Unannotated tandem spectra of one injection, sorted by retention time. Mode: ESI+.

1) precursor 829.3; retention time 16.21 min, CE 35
232.2[0.12] 572.3[0.23] 589.4[0.64] 693.2[0.10] 714.5[0.18] 715.3[0.17] 747.4[0.15] 764.6[0.41] 765.6[0.25] 783.4[0.10] 784.4[0.12] 785.4[0.18] 792.5[0.18] 793.7[0.17] 798.2[0.13] 807.9[0.14] 810.5[0.67] 811.5[1.00] 812.5[0.80] 813.5[0.54] 815.3[0.13] 816.1[0.13]

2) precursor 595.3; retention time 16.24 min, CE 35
191.1[0.06] 304.2[0.10] 308.2[0.08] 338.3[0.06] 353.1[1.00] 354.2[0.06] 399.3[0.16] 466.4[0.10] 467.3[0.24] 480.9[0.16] 535.1[0.07] 551.5[0.11] 559.4[0.19] 565.1[0.06] 575.4[0.43] 576.7[0.29] 577.4[0.67] 578.4[0.10] 579.8[0.07] 581.1[0.06] 585.4[0.09] 586.2[0.11]

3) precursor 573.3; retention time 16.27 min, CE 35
332.3[0.04] 445.2[1.00] 458.9[0.07] 555.5[0.09] 564.0[0.02]

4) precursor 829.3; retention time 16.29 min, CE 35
232.1[0.14] 466.4[0.08] 555.2[0.09] 572.3[0.18] 589.5[0.58] 692.8[0.18] 700.7[0.11] 715.0[0.22] 764.6[0.27] 765.6[0.18] 769.5[0.09] 792.6[0.14] 793.5[0.16] 794.4[0.09] 798.8[0.09] 807.0[0.11] 808.1[0.13] 809.2[0.12] 810.4[0.66] 811.3[1.00] 812.3[0.61] 814.3[0.13]

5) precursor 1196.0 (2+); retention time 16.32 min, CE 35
547.9[0.10] 709.7[0.10] 777.9[0.08] 871.8[0.24] 891.6[1.00] 952.9[0.20] 1017.8[0.08] 1033.9[0.56] 1040.9[0.12] 1094.8[0.31] 1114.9[0.34] 1118.6[0.09] 1130.9[0.14] 1145.8[0.07] 1152.7[0.11] 1172.8[0.07] 1177.4[0.17] 1178.1[0.14] 1180.9[0.11] 1322.1[0.08] 1413.7[0.08] 1537.9[0.12]

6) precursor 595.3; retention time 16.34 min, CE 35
191.1[0.11] 304.3[0.09] 308.3[0.10] 338.3[0.05] 353.2[1.00] 399.3[0.13] 449.2[0.06] 466.2[0.05] 467.4[0.25] 480.9[0.13] 500.9[0.06] 535.3[0.05] 537.7[0.06] 551.4[0.09] 559.2[0.24] 575.4[0.39] 576.4[0.15] 577.4[0.89] 582.0[0.05] 584.4[0.08] 585.6[0.13] 586.5[0.10]

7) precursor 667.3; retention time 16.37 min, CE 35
521.4[0.02] 535.0[0.02] 538.4[0.03] 539.4[0.02] 553.3[1.00] 569.3[0.03] 572.9[0.03] 602.5[0.03] 606.4[0.03] 607.3[0.02] 622.4[0.04] 623.5[0.02] 631.4[0.03] 636.8[0.02] 645.8[0.02] 647.6[0.03] 648.7[0.17] 649.5[0.13] 650.3[0.10] 657.1[0.05] 657.9[0.05]

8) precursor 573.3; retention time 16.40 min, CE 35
332.2[0.05] 445.4[1.00] 459.0[0.07] 479.1[0.02] 554.7[0.04] 555.6[0.07]

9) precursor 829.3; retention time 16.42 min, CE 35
232.0[0.16] 355.0[0.09] 563.1[0.07] 572.3[0.20] 581.3[0.07] 589.3[0.60] 598.4[0.11] 700.6[0.10] 714.5[0.07] 715.2[0.13] 764.4[0.19] 765.5[0.10] 769.2[0.11] 784.4[0.09] 792.8[0.15] 794.5[0.09] 808.7[0.12] 810.3[0.39] 811.3[1.00] 812.4[0.70] 813.6[0.17] 815.1[0.12]

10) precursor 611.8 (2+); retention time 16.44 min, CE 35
346.3[0.14] 403.8[0.29] 423.2[0.04] 461.3[0.15] 461.9[0.03] 483.2[0.04] 497.0[0.02] 505.4[0.02] 535.3[0.03] 547.4[0.14] 575.3[0.04] 591.4[0.03] 592.9[0.06] 593.8[0.07] 594.4[0.05] 601.7[0.03] 602.9[1.00]

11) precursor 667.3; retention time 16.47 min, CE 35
493.3[0.03] 521.3[0.02] 537.5[0.02] 538.4[0.04] 539.4[0.02] 553.3[1.00] 569.3[0.03] 602.3[0.06] 628.0[0.03] 630.6[0.03] 631.6[0.04] 635.2[0.03] 636.2[0.05] 637.2[0.04] 647.5[0.02] 648.6[0.12] 649.5[0.21] 650.3[0.10] 653.0[0.02] 656.9[0.03] 658.0[0.08]

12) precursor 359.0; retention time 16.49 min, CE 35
175.2[0.02] 264.9[0.03] 267.4[0.02] 268.0[0.05] 269.1[0.12] 270.0[0.15] 271.0[0.08] 301.0[0.03] 315.1[0.02] 316.0[0.02] 323.1[0.03] 327.1[0.10] 329.2[0.09] 330.1[0.03] 331.2[0.04] 340.4[0.15] 341.0[1.00] 342.2[0.08] 343.0[0.04] 349.5[0.06] 350.3[0.08] 358.8[0.03]

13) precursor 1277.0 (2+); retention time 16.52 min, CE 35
547.8[0.06] 628.7[0.04] 709.9[0.06] 790.8[0.13] 852.3[0.04] 872.0[0.21] 891.6[1.00] 892.5[0.05] 952.9[0.34] 1033.5[0.05] 1034.1[0.25] 1094.6[0.21] 1115.0[0.43] 1195.9[0.19] 1241.6[0.05] 1248.7[0.04] 1250.7[0.07] 1254.1[0.07] 1256.5[0.11] 1258.4[0.07] 1259.1[0.06] 1259.7[0.07]

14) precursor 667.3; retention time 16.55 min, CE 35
521.4[0.04] 538.5[0.03] 553.3[1.00] 569.3[0.02] 602.4[0.05] 603.3[0.02] 630.5[0.02] 631.3[0.03] 635.9[0.03] 637.1[0.02] 645.8[0.02] 646.6[0.02] 647.9[0.06] 648.7[0.12] 649.4[0.14] 650.3[0.08] 656.9[0.02] 657.5[0.02] 658.2[0.04]

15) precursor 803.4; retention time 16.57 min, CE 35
275.2[0.07] 353.2[0.08] 388.1[0.10] 499.3[0.07] 511.2[0.14] 525.5[0.09] 529.3[0.10] 547.4[0.14] 582.4[0.19] 600.4[0.14] 639.3[0.10] 656.7[0.17] 657.4[0.26] 675.3[0.94] 689.3[1.00] 732.5[0.07] 781.3[0.09] 782.2[0.12] 783.7[0.07] 784.5[0.11] 785.4[0.81] 786.4[0.08]

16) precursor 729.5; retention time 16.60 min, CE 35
299.2[0.06] 356.2[0.07] 370.3[0.05] 374.4[0.05] 413.4[0.07] 431.4[0.15] 487.4[0.06] 498.4[0.07] 508.4[0.07] 526.4[0.39] 530.4[0.20] 565.5[0.08] 582.7[0.09] 583.4[0.27] 593.1[0.07] 600.3[0.06] 601.4[0.88] 615.1[0.19] 693.4[0.12] 710.7[0.17] 711.5[1.00] 712.4[0.16]

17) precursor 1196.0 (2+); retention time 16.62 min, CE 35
628.9[0.08] 709.7[0.12] 790.8[0.08] 855.7[0.09] 871.9[0.26] 891.4[1.00] 892.1[0.08] 952.9[0.24] 1027.6[0.06] 1033.6[0.24] 1094.6[0.21] 1114.9[0.22] 1131.8[0.08] 1134.5[0.06] 1159.1[0.06] 1165.5[0.16] 1167.4[0.06] 1172.3[0.14] 1174.1[0.10] 1177.5[0.20] 1178.2[0.27] 1537.3[0.06]

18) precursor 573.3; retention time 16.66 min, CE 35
332.2[0.05] 445.3[1.00] 459.0[0.06] 478.9[0.02] 555.3[0.09]

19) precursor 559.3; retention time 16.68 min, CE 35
219.0[0.05] 258.2[0.02] 303.2[0.04] 428.3[0.04] 440.2[0.16] 444.7[0.03] 445.3[0.03] 479.4[0.05] 499.3[1.00] 517.3[0.10] 524.3[0.04] 539.2[0.03] 540.6[0.03] 541.3[0.08] 542.2[0.06] 550.0[0.03]

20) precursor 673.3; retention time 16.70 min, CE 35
399.1[0.08] 544.3[0.15] 545.5[0.14] 553.5[0.07] 558.7[0.30] 559.5[1.00] 574.6[0.08] 575.6[0.14] 613.1[0.45] 628.5[0.07] 629.4[0.06] 637.3[0.08] 638.4[0.07] 641.5[0.09] 642.6[0.09] 651.0[0.16] 653.2[0.07] 654.5[0.39] 655.4[0.77] 656.6[0.07] 663.0[0.11] 663.9[0.11]

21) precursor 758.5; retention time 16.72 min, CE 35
370.3[0.09] 389.4[0.07] 455.5[0.07] 465.4[0.06] 483.3[0.27] 502.4[0.06] 559.5[0.17] 594.5[0.14] 612.4[0.55] 629.9[0.11] 630.5[1.00] 644.1[0.14] 694.3[0.05] 713.8[0.05] 722.2[0.05] 722.9[0.05] 727.8[0.06] 737.4[0.08] 739.8[0.18] 740.5[0.89] 741.6[0.20] 745.7[0.05]

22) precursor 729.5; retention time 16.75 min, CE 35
299.2[0.09] 356.2[0.05] 398.2[0.06] 413.4[0.06] 431.4[0.15] 487.3[0.05] 498.5[0.09] 508.4[0.10] 526.4[0.47] 530.4[0.23] 565.4[0.09] 583.4[0.29] 593.0[0.06] 600.3[0.06] 601.4[0.92] 615.2[0.11] 693.2[0.15] 709.2[0.05] 710.7[0.15] 711.5[1.00] 712.4[0.12] 716.8[0.05]

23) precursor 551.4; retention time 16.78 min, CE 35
197.1[0.03] 242.2[0.05] 247.1[0.03] 260.2[0.07] 274.2[0.04] 292.3[0.05] 295.2[0.03] 387.3[0.17] 388.2[0.03] 405.2[0.21] 423.3[0.53] 437.0[0.02] 533.4[1.00] 534.4[0.04] 541.8[0.04] 542.5[0.03]

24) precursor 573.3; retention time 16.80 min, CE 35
332.2[0.04] 445.3[1.00] 458.9[0.07] 554.3[0.03] 555.3[0.10]

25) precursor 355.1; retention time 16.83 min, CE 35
267.0[1.00] 284.9[0.13] 337.1[0.06] 339.1[0.04]

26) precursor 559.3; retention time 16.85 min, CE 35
219.1[0.04] 258.1[0.02] 303.2[0.03] 428.3[0.03] 440.2[0.18] 444.6[0.02] 445.3[0.04] 479.4[0.03] 499.4[1.00] 517.4[0.09] 524.4[0.03] 539.3[0.02] 540.4[0.02] 541.2[0.10] 542.3[0.05] 549.7[0.03]

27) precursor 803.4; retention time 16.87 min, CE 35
352.9[0.09] 388.4[0.12] 424.2[0.08] 440.2[0.09] 499.4[0.13] 511.2[0.20] 516.4[0.13] 529.4[0.11] 547.4[0.11] 555.3[0.09] 582.4[0.19] 600.4[0.13] 645.4[0.09] 656.4[0.25] 657.4[0.37] 675.3[0.90] 689.3[1.00] 767.2[0.10] 782.6[0.11] 784.7[0.30] 785.6[0.72] 786.5[0.14]

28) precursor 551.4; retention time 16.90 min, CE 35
242.2[0.05] 247.1[0.02] 260.1[0.06] 274.2[0.03] 292.2[0.07] 295.2[0.03] 387.3[0.17] 388.4[0.03] 405.2[0.22] 423.3[0.56] 437.1[0.03] 515.3[0.03] 533.4[1.00] 534.4[0.04] 542.0[0.05] 542.8[0.02]

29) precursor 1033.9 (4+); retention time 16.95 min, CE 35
366.2[0.08] 891.6[0.07] 919.5[0.04] 928.5[0.08] 961.3[0.21] 984.3[0.06] 1005.5[0.04] 1012.0[0.04] 1015.5[0.11] 1016.6[0.17] 1017.5[0.04] 1105.6[0.05] 1159.8[1.00] 1256.8[0.71] 1257.8[0.05] 1281.4[0.27] 1292.9[0.20] 1475.5[0.14] 1556.4[0.61] 1658.3[0.04] 1702.1[0.06] 1739.2[0.22]

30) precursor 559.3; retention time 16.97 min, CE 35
219.1[0.04] 303.1[0.03] 318.1[0.03] 428.4[0.03] 440.2[0.17] 445.0[0.04] 479.3[0.04] 499.3[1.00] 517.4[0.10] 524.4[0.03] 540.1[0.03] 541.2[0.10] 542.3[0.05] 549.6[0.04]

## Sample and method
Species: Homo sapiens
MS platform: Thermo LTQ XL
Treatment: exercise on treadmill
Material: sweat
Fraction: gel slice F
Method: gel loaded with 2ug_Protein
This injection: chromatography: Reversed phase; Easy-Spray PepMap 50µm x 150µm, 100Å, 2µm
Study: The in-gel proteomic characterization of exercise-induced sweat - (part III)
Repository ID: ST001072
